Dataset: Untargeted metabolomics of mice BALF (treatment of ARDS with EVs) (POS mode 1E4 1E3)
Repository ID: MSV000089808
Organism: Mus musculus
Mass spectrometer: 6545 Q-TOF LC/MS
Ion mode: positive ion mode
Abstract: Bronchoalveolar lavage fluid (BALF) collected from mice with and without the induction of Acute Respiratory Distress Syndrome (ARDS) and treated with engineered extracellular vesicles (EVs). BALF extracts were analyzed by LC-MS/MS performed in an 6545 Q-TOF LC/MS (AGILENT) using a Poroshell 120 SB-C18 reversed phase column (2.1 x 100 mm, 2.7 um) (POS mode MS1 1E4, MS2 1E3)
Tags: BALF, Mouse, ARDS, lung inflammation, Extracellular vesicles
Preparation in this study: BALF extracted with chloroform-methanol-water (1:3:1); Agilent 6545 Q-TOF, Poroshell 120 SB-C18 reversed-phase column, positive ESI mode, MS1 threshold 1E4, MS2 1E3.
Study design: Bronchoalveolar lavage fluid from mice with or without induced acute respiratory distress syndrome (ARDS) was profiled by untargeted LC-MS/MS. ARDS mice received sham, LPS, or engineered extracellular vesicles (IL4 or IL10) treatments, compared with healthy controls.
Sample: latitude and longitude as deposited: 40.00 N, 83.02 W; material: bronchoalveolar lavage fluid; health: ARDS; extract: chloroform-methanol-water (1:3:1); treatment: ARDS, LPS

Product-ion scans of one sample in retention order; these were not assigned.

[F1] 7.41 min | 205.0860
strong (>30%): 172.988 187.001 205.085
medium (5-30%): 147.052 154.975 160.895 172.913 172.937 176.894 176.964 187.998 189.910
weak (<5%): 159.045 172.847 173.910 175.013 175.054 187.782

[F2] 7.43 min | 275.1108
strong (>30%): 84.958 136.931 151.059 160.038 192.947 196.892 206.871 206.925 206.955 210.908 210.932 224.916 243.121 256.883 262.861
medium (5-30%): 133.054 151.975 182.924

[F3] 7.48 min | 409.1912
strong (>30%): 377.178 409.196
medium (5-30%): 142.060 199.095 215.091 261.131 323.896 345.152 361.152 365.152 391.191
weak (<5%): 140.084 185.084 186.084 189.038 246.969 273.125 336.787

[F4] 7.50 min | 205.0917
strong (>30%): 139.053 145.016 154.975 161.065 183.077 189.042 205.092
medium (5-30%): 73.010 84.958 100.991 124.965 127.008 130.888 138.980 144.960 163.979 174.075
weak (<5%): 168.988

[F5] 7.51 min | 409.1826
strong (>30%): 145.018 156.073 233.068 277.096 345.157 377.177 391.188
medium (5-30%): 112.050 125.055 141.051 171.915 186.089 201.077 215.091 273.127 316.929 317.126 365.146

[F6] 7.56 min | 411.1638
strong (>30%): 233.071 365.148 393.150 411.168
medium (5-30%): 100.993 145.014 159.030 175.055 189.044 217.106 231.066 231.962 273.094 306.161 321.120 323.150 374.900 393.170

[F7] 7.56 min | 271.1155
strong (>30%): 79.052 83.010 84.960 85.066 100.110 181.050 181.120 192.937 193.070 196.022 211.068 214.981 220.951 237.074 238.976 252.906 252.989
medium (5-30%): 224.910

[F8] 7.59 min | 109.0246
strong (>30%): 79.013 109.023
medium (5-30%): 76.929 92.982 107.010
weak (<5%): 63.061 79.047 80.965 84.959 99.958 99.985

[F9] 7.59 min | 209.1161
strong (>30%): 58.961 84.961 132.963 133.926 147.018 149.092 160.967 161.003 172.934 172.956 172.972 176.976 181.044 190.943 190.968 209.113
medium (5-30%): 117.089 179.007

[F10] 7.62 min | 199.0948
strong (>30%): 95.083 120.951 126.969 150.965 150.999 166.939 166.957 180.976
medium (5-30%): 76.927 133.006 148.953 152.899 155.108 181.023 181.072
weak (<5%): 55.085 137.048 151.029

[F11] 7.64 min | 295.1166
strong (>30%): 295.116
medium (5-30%): 207.099 230.955 249.110
weak (<5%): 89.058 111.004 180.100 198.911 212.932 212.947 217.099 232.955 233.119 244.912 258.900 259.014 263.002 277.064

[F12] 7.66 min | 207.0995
strong (>30%): 84.960 128.984 131.034 132.883 142.938 151.904 157.975 188.960 189.148
medium (5-30%): 88.109 144.927 156.970 162.092
weak (<5%): 129.008

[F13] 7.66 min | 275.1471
strong (>30%): 243.120 275.146
medium (5-30%): 128.075 140.915 169.015 169.914 183.033 196.130 196.940 201.097 210.901 215.922 217.105 224.911 224.955 242.937 243.949 257.028

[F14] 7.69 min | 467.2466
strong (>30%): 467.245
medium (5-30%): 294.150 391.194 401.440 435.209
weak (<5%): 201.003 249.074 251.962 286.188 289.156 293.111 295.112 350.850 368.859 390.797 413.909 449.212 458.187

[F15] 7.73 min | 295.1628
strong (>30%): 295.164
medium (5-30%): 84.960 144.101 167.113 208.869 212.949 220.883 226.906 244.975 245.891
weak (<5%): 96.919 204.881 225.020 230.980 231.021 233.015 235.093 268.075

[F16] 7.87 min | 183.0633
strong (>30%): 86.018 87.021 119.007 136.931
medium (5-30%): 68.984 85.008 86.963 88.997 95.089 108.961 118.967 132.905 133.025 139.022 146.916 146.963 148.925 183.061

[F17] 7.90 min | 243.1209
strong (>30%): 243.120
medium (5-30%): 179.882 190.947 192.936 206.927 210.904 210.946 211.095
weak (<5%): 166.015 166.998 178.883 183.940 195.121 206.979 215.887 224.910 226.173

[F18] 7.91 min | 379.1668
strong (>30%): 361.147
medium (5-30%): 57.031 186.088 204.981 260.860 281.328 287.103 317.153 333.129 334.181 342.898 347.171 361.032
weak (<5%): 94.063 185.079 300.847 301.816 320.365

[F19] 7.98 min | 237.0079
strong (>30%): 160.990 204.981
medium (5-30%): 59.051 74.928 82.073 84.958 128.032 160.897 186.970 190.940 191.068 192.941 193.006 201.044 205.085 218.936 218.982
weak (<5%): 191.111

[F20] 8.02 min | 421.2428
strong (>30%): 375.239 421.243
medium (5-30%): 336.818 376.207 393.245 394.232
weak (<5%): 128.044 206.122 218.087 245.113 278.033 313.880 321.120 342.872 376.110 376.245 389.173 395.230

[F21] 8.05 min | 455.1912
strong (>30%): 189.045 233.070 409.166 437.182
medium (5-30%): 129.101 133.087 145.019 273.100 277.095 291.128 317.121 319.142 361.141 365.147 377.089 395.198 423.199 423.334

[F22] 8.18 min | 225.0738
strong (>30%): 225.073
medium (5-30%): 95.051 182.933 192.940 192.962 206.955 209.005
weak (<5%): 131.990 160.939 178.948 189.128 193.903 207.029 207.060

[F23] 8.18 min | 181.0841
strong (>30%): 84.959
medium (5-30%): 56.963 58.960 75.001 88.951 104.966 112.991 116.930 116.977 118.920 121.006 134.942 134.982 135.082 145.003 162.934 162.973 181.081

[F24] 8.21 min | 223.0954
strong (>30%): 80.918 84.960 100.989 113.991 120.090 141.997 152.918 158.915 172.956
medium (5-30%): 74.930 90.979 100.932 129.001 142.981 158.957 158.977 158.998 177.938

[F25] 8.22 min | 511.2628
strong (>30%): 511.268
medium (5-30%): 435.221 479.230
weak (<5%): 125.060 129.052 140.084 161.095 272.910 313.154 342.119 347.132 348.673 372.787 414.839 416.840 421.202 438.780 450.058

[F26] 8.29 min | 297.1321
strong (>30%): 111.044 191.074 219.031 234.868 235.131 237.071 249.949 251.055 256.878 260.973 279.051 289.126 297.132
medium (5-30%): 84.957 209.075 220.981 232.944 250.908

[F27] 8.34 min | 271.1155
strong (>30%): 66.007 84.958 99.080 109.097 132.899 178.948 190.901 195.895 196.916 206.883 206.899 207.034 208.083 210.951 220.927 224.910 252.939
medium (5-30%): 115.005

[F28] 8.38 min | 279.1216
strong (>30%): 279.120
medium (5-30%): 59.049 84.959 124.053 124.988 127.022 154.996 170.924 185.888 191.106 197.876 203.116 228.902 229.025 242.935 246.150
weak (<5%): 197.896 214.944

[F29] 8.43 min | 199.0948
strong (>30%): 84.960 124.938 135.904 166.958 199.097
medium (5-30%): 102.943 122.968 125.097 134.894 134.941 137.036 148.962 150.997 154.919 154.949 165.009 166.993 181.010

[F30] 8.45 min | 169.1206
strong (>30%): 119.009 136.932 150.961
medium (5-30%): 74.932 104.996 113.005 118.920 133.022 169.118
weak (<5%): 90.945 91.053 106.947 118.979 119.066 136.991 151.027

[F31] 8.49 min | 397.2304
strong (>30%): 210.111
medium (5-30%): 226.075
weak (<5%): 73.028 81.069 87.043 175.048 194.114 210.227 226.138 243.035 299.160 319.105 365.201

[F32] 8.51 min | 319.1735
strong (>30%): 287.149 319.175
medium (5-30%): 58.065 116.070 146.931 159.064 160.076 169.088 194.060 222.097 246.893 255.020 257.126 259.964 268.919 287.087
weak (<5%): 232.091 286.938

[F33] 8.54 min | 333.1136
strong (>30%): 333.112
medium (5-30%): 215.112 225.850 245.083 251.832 315.100
weak (<5%): 107.033 110.071 138.089 183.041 189.093 195.084 208.924 213.061 243.918 258.070 271.120 282.875

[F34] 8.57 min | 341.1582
strong (>30%): 341.159
medium (5-30%): 86.097 111.080 114.090 135.080 155.016 181.079 183.063 197.078 209.074 235.131 253.141 266.919 276.864 295.150 296.879 305.131 308.822

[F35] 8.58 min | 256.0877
strong (>30%): 210.080
medium (5-30%): 56.965 66.987 84.958 137.025 178.891 188.829 191.041 194.112 198.906 205.957 220.956 221.119 226.077 237.931 238.103
weak (<5%): 186.918 194.012

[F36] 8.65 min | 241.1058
strong (>30%): 127.006 209.121 241.105
medium (5-30%): 97.063 136.934 172.949 176.963 178.905 191.007 191.021 193.855 194.917

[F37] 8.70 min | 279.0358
strong (>30%): 149.022 193.049 203.957 207.012 216.999 270.124
medium (5-30%): 61.041 68.982 113.008 114.924 214.921 221.073 226.903 233.031 240.904 246.977 261.024 277.099

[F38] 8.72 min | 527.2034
strong (>30%): 453.203
medium (5-30%): 277.095 409.174
weak (<5%): 79.054 81.034 125.057 189.043 219.099 233.072 275.112 295.078 303.141 345.161 391.257 425.154 456.769 477.225 481.221

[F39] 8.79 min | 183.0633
strong (>30%): 103.014 107.045 109.031 118.922 133.002 133.026 134.917 136.931 138.913 138.972 155.903
medium (5-30%): 88.912 108.961 118.966 123.085 153.085 162.062 172.975

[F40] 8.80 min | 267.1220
strong (>30%): 73.065 88.975 98.972 110.998 136.931 151.076 154.983 160.884 161.040 174.875 191.037 193.087 204.955 213.014 216.074 216.938 234.994 235.145

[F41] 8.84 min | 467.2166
strong (>30%): 449.203
medium (5-30%): 128.952 141.053 230.053 231.080 252.993 297.096 346.190 349.164 360.125 398.859 403.198 432.196
weak (<5%): 112.045 287.045 395.113 412.230 419.186

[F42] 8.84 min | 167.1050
strong (>30%): 167.105
medium (5-30%): 116.987 119.050 131.083 134.958 149.006
weak (<5%): 111.044 117.015 137.037 150.972

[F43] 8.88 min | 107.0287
strong (>30%): 74.932 107.029
medium (5-30%): 77.019 84.961 89.023 97.960
weak (<5%): 75.042 77.006 93.009

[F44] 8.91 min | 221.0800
strong (>30%): 84.960 116.977 124.045 140.933 149.052 157.053 161.008 166.993 172.958 187.073 189.077 202.961 221.080
medium (5-30%): 58.960 87.043 144.931 170.849 188.910

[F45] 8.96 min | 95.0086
strong (>30%): 95.008
medium (5-30%): 64.998 67.052 76.995 84.962
weak (<5%): 63.025 70.980

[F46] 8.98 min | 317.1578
strong (>30%): 285.131
medium (5-30%): 55.053 79.052 84.958 100.111 155.018 194.865 206.904 214.146 229.142 238.928 242.017 263.061 266.925 267.924 280.838 287.047 317.156

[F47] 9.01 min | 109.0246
strong (>30%): 109.025
medium (5-30%): 76.926 79.012 85.966
weak (<5%): 80.944 107.008

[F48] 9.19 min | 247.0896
strong (>30%): 84.960 84.995 129.022 140.916 173.051 199.924 247.086
medium (5-30%): 98.988 115.075 136.930 172.860 178.946 182.961 184.951 192.914 200.999 213.097 214.964

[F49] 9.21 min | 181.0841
strong (>30%): 84.960
medium (5-30%): 74.069 107.085 116.936 120.071 121.008 133.007 134.942 149.007 162.939
weak (<5%): 116.985 125.111 130.961 134.985 149.065 150.994 152.900 163.014

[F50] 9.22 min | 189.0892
strong (>30%): 83.086 84.960 126.960 158.976 189.092
medium (5-30%): 56.963 120.949 131.073 152.974

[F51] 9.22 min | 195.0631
strong (>30%): 84.959
medium (5-30%): 59.029 79.053 130.946 130.967 134.956 147.020 148.959 148.980 162.954 165.014 174.966 176.954 177.029
weak (<5%): 77.039 116.935 129.007 150.866

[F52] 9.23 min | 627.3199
strong (>30%): 627.323
medium (5-30%): 599.206 607.635 611.533 613.010 621.846 623.647 624.527 624.889 625.207 625.753
weak (<5%): 189.124 498.894 600.169 615.364 624.013 624.598 625.277

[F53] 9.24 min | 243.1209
strong (>30%): 56.965 91.052 243.120
medium (5-30%): 76.927 84.958 119.084 135.005 139.076 153.984 164.959 166.942 167.034 197.049 206.927 207.048 210.145 211.031 237.141

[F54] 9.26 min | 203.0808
strong (>30%): 58.064 84.960 91.053 98.977 122.967 152.981 166.997 170.991 175.910 186.947 203.082
medium (5-30%): 56.966 104.955 115.007 127.003 136.983 153.025 157.184

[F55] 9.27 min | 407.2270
strong (>30%): 407.225
medium (5-30%): 86.093 111.042 113.058 171.058 184.106 191.116 313.033 319.147 320.838 342.851 359.168 360.798 375.206 378.170 389.153
weak (<5%): 281.134 362.917

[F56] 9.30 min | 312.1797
strong (>30%): 280.152
medium (5-30%): 145.018 257.976 262.868 276.731 312.177
weak (<5%): 89.022 131.084 202.955 258.118 262.089 275.944 276.843 276.877 276.932 280.353 281.041 294.181

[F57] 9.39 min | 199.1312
strong (>30%): 199.131
medium (5-30%): 68.979 84.961 99.048 100.116 105.033 120.954 122.971 134.941 136.983 137.035 152.902 166.942 168.964
weak (<5%): 55.051 124.936 162.934 167.018

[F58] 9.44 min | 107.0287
strong (>30%): 74.932 107.028
medium (5-30%): 77.019 88.952
weak (<5%): 59.007 78.923 89.000 89.056 105.012

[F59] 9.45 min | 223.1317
strong (>30%): 81.068 144.937 153.021 160.973 163.114 172.930 172.955 177.902 191.101 209.050 223.128
medium (5-30%): 161.010 161.041 185.854 191.785

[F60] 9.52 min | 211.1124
strong (>30%): 67.055 69.031 84.959 160.935 178.958
medium (5-30%): 129.037 146.961 149.037 160.988 165.090 179.031 193.081
weak (<5%): 84.994 179.001
